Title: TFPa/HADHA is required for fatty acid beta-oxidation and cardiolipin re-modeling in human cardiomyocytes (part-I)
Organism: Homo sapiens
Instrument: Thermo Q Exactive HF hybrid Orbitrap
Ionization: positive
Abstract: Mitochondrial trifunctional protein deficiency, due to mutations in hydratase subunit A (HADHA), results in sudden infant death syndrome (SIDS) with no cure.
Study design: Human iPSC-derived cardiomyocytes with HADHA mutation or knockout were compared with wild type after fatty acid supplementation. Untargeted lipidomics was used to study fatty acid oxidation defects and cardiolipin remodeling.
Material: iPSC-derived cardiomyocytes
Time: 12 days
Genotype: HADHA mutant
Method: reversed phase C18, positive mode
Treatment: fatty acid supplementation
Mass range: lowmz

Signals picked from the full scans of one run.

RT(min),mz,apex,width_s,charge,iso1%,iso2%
0.10,149.0232,2.8e6,3,-,-,-
0.11,163.1327,2.8e6,4,-,-,-
0.14,163.1327,2.9e6,6,-,-,-
0.14,149.0233,2.8e6,3,-,-,-
0.20,144.9821,3.0e5,13,-,-,-
0.22,198.1766,2.5e5,9,-,-,-
0.29,124.0869,4.2e5,25,-,-,-
0.30,149.0233,3.1e6,3,-,-,-
0.35,149.0233,3.1e6,20,-,-,-
0.38,203.0525,7.0e5,1,-,-,-
0.38,216.9225,3.8e5,3,-,-,-
0.38,258.1099,1.6e6,2,-,-,-
0.38,159.0274,1.1e6,3,-,-,-
0.38,280.0918,4.3e5,2,-,-,-
0.38,140.0681,2.8e5,4,-,-,-
0.39,226.9512,2.0e6,2,-,-,-
0.39,236.0720,8.6e5,3,1,13,-
0.39,185.1147,7.7e5,3,-,-,-
0.39,307.0437,7.7e5,2,1,10,-
0.39,123.0552,6.9e5,2,-,-,-
0.39,158.9639,4.6e5,2,-,-,-
0.39,362.9259,4.3e5,2,-,-,-
0.39,182.0811,4.1e5,2,-,-,-
0.39,132.0767,4.1e5,3,-,-,-
0.39,430.9132,3.8e5,2,-,-,-
0.39,218.1511,3.1e5,3,-,-,-
0.39,498.9008,3.0e5,2,-,-,-
0.39,269.0877,3.0e5,3,-,-,-
0.39,296.0657,2.9e5,2,-,-,-
0.39,294.9388,2.6e5,2,-,-,-
0.39,147.0763,2.5e5,3,-,-,-
0.39,184.0943,2.5e5,2,-,-,-
0.39,582.8619,2.3e5,2,-,-,-
0.40,317.1147,3.2e6,3,1,20,8
0.40,218.1385,1.6e6,2,1,10,-
0.40,134.1174,1.2e6,2,-,-,-
0.40,242.9253,1.1e6,2,-,-,-
0.40,265.1116,1.0e6,2,1,13,-
0.40,266.1959,8.8e5,2,-,-,-
0.40,252.0453,8.3e5,3,-,-,-
0.40,229.1546,7.6e5,2,-,-,-
0.40,189.1345,4.0e5,2,-,-,-
0.40,176.0656,3.6e5,2,-,-,-
0.40,446.8872,3.5e5,2,-,-,-
0.40,378.9000,3.5e5,2,-,-,-
0.40,201.0887,3.2e5,3,-,-,-
0.40,258.8994,2.9e5,2,-,-,-
0.40,514.8746,2.6e5,2,-,-,-
0.40,310.9125,2.6e5,2,-,-,-
0.40,453.1670,2.3e5,2,-,-,-
0.41,166.0862,2.7e6,2,1,6,-
0.41,132.1018,2.6e6,2,1,6,-
0.41,175.0016,2.5e6,3,1,8,9
0.41,174.1488,2.2e6,2,1,9,-
0.41,173.0783,2.1e6,2,1,6,-
0.41,189.0523,1.8e6,2,-,-,-
0.41,230.1152,1.1e6,2,-,-,-
0.41,217.1045,8.1e5,2,-,-,-
0.41,236.1665,8.0e5,2,-,-,-
0.41,148.1138,7.9e5,2,-,-,-
0.41,218.9819,7.3e5,2,-,-,-
0.41,156.0420,6.9e5,3,-,-,-
0.41,167.0928,6.9e5,2,-,-,-
0.41,232.1540,6.2e5,2,-,-,-
0.41,233.0785,5.9e5,2,-,-,-
0.41,244.1542,5.7e5,2,1,8,-
0.41,205.0970,5.1e5,3,-,-,-
0.41,208.1542,4.8e5,2,-,-,-
0.41,193.1568,4.3e5,2,-,-,-
0.41,188.0706,4.0e5,3,-,-,-
0.41,200.0682,3.7e5,2,-,-,-
0.41,344.2272,3.5e5,3,-,-,-
0.41,203.0078,3.3e5,2,-,-,-
0.41,150.0582,3.1e5,2,-,-,-
0.41,121.0396,2.6e5,2,-,-,-
0.41,156.1381,2.4e5,2,-,-,-
0.41,120.0808,2.3e5,2,-,-,-
0.41,432.2798,2.2e5,3,-,-,-
0.41,256.1115,2.2e5,1,-,-,-
0.41,152.0705,2.6e6,2,1,9,-
0.41,195.1226,2.1e6,2,1,6,-
0.41,181.0259,1.6e6,2,-,-,-
0.41,151.0964,1.5e6,2,1,9,-
0.41,151.0352,7.7e5,3,-,-,-
0.41,226.0836,5.5e5,3,-,-,-
0.41,198.0525,5.3e5,2,-,-,-
0.41,168.1230,4.7e5,2,-,-,-
0.41,239.1487,4.4e5,3,-,-,-
0.41,134.0600,3.9e5,2,-,-,-
0.41,300.2013,2.9e5,2,-,-,-
0.41,491.2373,2.1e5,3,-,-,-
0.42,200.1451,2.3e6,3,1,9,-
0.42,172.1330,2.0e6,3,1,12,-
0.42,190.1437,1.6e6,2,-,-,-
0.42,199.1488,6.2e5,3,-,-,-
0.43,200.0736,6.1e5,3,-,-,-
0.43,164.0738,2.4e5,2,-,-,-
0.43,245.2029,2.2e5,2,-,-,-
0.44,363.1007,9.5e5,2,-,-,-
0.44,144.1746,4.5e5,3,-,-,-
0.44,219.1124,4.0e5,2,-,-,-
0.44,157.0833,3.6e5,2,-,-,-
0.44,347.1267,3.2e5,2,-,-,-
0.44,388.2534,3.1e5,4,-,-,-
0.44,203.1389,1.8e6,2,1,12,-
0.44,217.1544,1.4e6,2,-,-,-
0.44,370.2027,1.0e6,2,-,-,-
0.44,147.0651,8.6e5,2,-,-,-
0.44,635.2445,7.4e5,2,-,-,-
0.44,180.1018,5.5e5,2,-,-,-
0.44,315.1435,5.0e5,2,-,-,-
0.44,367.1239,4.6e5,2,-,-,-
0.44,260.1854,4.3e5,3,-,-,-
0.44,170.1173,4.0e5,2,-,-,-
0.44,389.1180,2.9e5,2,-,-,-
0.44,389.1055,2.6e5,2,-,-,-
0.44,304.2115,2.2e5,4,-,-,-
0.45,400.2690,1.1e6,2,-,-,-
0.45,386.2533,9.5e5,2,-,-,-
0.45,485.1572,8.0e5,2,1,20,-
0.45,129.0545,7.7e5,2,-,-,-
0.45,343.1861,7.5e5,2,-,-,-
0.45,387.2472,6.8e5,2,-,-,-
0.45,281.1381,5.3e5,2,-,-,-
0.45,236.1674,4.8e5,2,-,-,-
0.45,193.1434,4.5e5,2,-,-,-
0.45,372.2378,4.5e5,2,-,-,-
0.45,379.0891,4.3e5,2,-,-,-
0.45,383.1011,4.0e5,2,-,-,-
0.45,198.1488,3.8e5,2,-,-,-
0.45,386.2170,2.9e5,2,-,-,-
0.45,216.1594,2.8e5,2,-,-,-
0.45,297.1332,2.7e5,3,-,-,-
0.45,133.0759,2.5e5,2,-,-,-
0.46,332.2430,7.1e5,2,-,-,-
0.46,469.1829,5.6e5,2,-,-,-
0.46,144.9821,5.3e5,7,-,-,-
0.46,288.2167,5.0e5,2,-,-,-
0.46,342.1909,2.3e5,2,-,-,-
0.46,314.1958,2.2e5,2,-,-,-
0.47,251.1852,6.5e5,2,-,-,-
0.47,386.1898,3.9e5,2,-,-,-
0.47,212.1647,3.5e5,2,-,-,-
0.47,483.1412,3.2e5,2,-,-,-
0.47,230.1750,2.8e5,2,-,-,-
0.47,231.1701,2.5e5,2,-,-,-
0.47,467.1674,2.2e5,1,-,-,-
0.47,217.1068,9.0e5,2,-,-,-
0.47,200.1644,3.7e5,2,-,-,-
0.47,234.1335,3.7e5,3,-,-,-
0.47,209.2010,2.5e5,2,-,-,-
0.47,146.9802,2.2e5,11,-,-,-
0.48,274.0836,8.0e5,2,-,-,-
0.48,302.1149,6.4e5,2,-,-,-
0.48,257.0571,6.0e5,2,-,-,-
0.48,334.2221,5.2e5,2,1,20,-
0.48,311.1464,4.5e5,3,-,-,-
0.48,149.0597,4.1e5,2,-,-,-
0.48,481.1256,4.1e5,2,-,-,-
0.48,259.1472,4.0e5,12,-,-,-
0.48,233.0783,3.1e5,2,-,-,-
0.48,478.2074,3.0e5,3,-,-,-
0.48,214.0738,3.0e5,5,-,-,-
0.48,303.1197,2.9e5,2,-,-,-
0.48,216.1952,2.7e5,2,-,-,-
0.48,326.1958,2.6e5,3,-,-,-
0.48,198.1766,2.3e5,19,-,-,-
0.49,224.1854,2.9e6,2,1,11,97
0.49,443.1696,2.9e6,2,1,26,-
0.49,163.1327,2.8e6,2,-,-,-
0.49,488.2273,2.5e6,2,1,28,-
0.49,252.2166,2.4e6,2,1,13,-
0.49,306.1908,6.5e5,2,-,-,-
0.49,131.1065,6.3e5,2,-,-,-
0.49,229.1408,4.1e5,2,-,-,-
0.50,244.1905,3.1e6,2,1,16,-
0.50,154.1225,2.0e6,2,-,-,-
0.50,289.2482,1.4e6,2,-,-,-
0.50,465.1517,9.3e5,2,1,23,-
0.50,520.3102,7.8e5,2,1,28,-
0.50,266.1723,4.1e5,2,-,-,-
0.50,883.3867,2.9e5,2,-,-,-
0.50,171.1490,2.1e6,2,1,10,-
0.50,519.3058,1.2e6,3,-,-,-
0.50,475.2431,1.1e6,2,-,-,-
0.50,518.3110,7.1e5,2,-,-,-
0.50,464.2278,5.8e5,3,1,30,-
0.50,532.3270,5.7e5,2,1,34,31
0.50,413.1953,5.5e5,2,-,-,-
0.50,483.2196,4.1e5,2,1,23,-
0.50,462.2128,3.3e5,4,1,36,-
0.50,506.2958,2.8e5,2,-,-,-
0.50,586.3116,2.5e5,2,1,17,-
0.50,214.1795,2.4e5,2,-,-,-
0.51,492.2590,7.5e5,3,1,25,-
0.51,462.2485,5.5e5,3,1,30,-
0.51,490.2548,2.6e5,2,-,-,-
0.52,434.2169,2.3e5,4,-,-,-
0.53,316.2481,1.4e6,2,1,19,-
0.53,431.0945,1.4e6,2,1,28,-
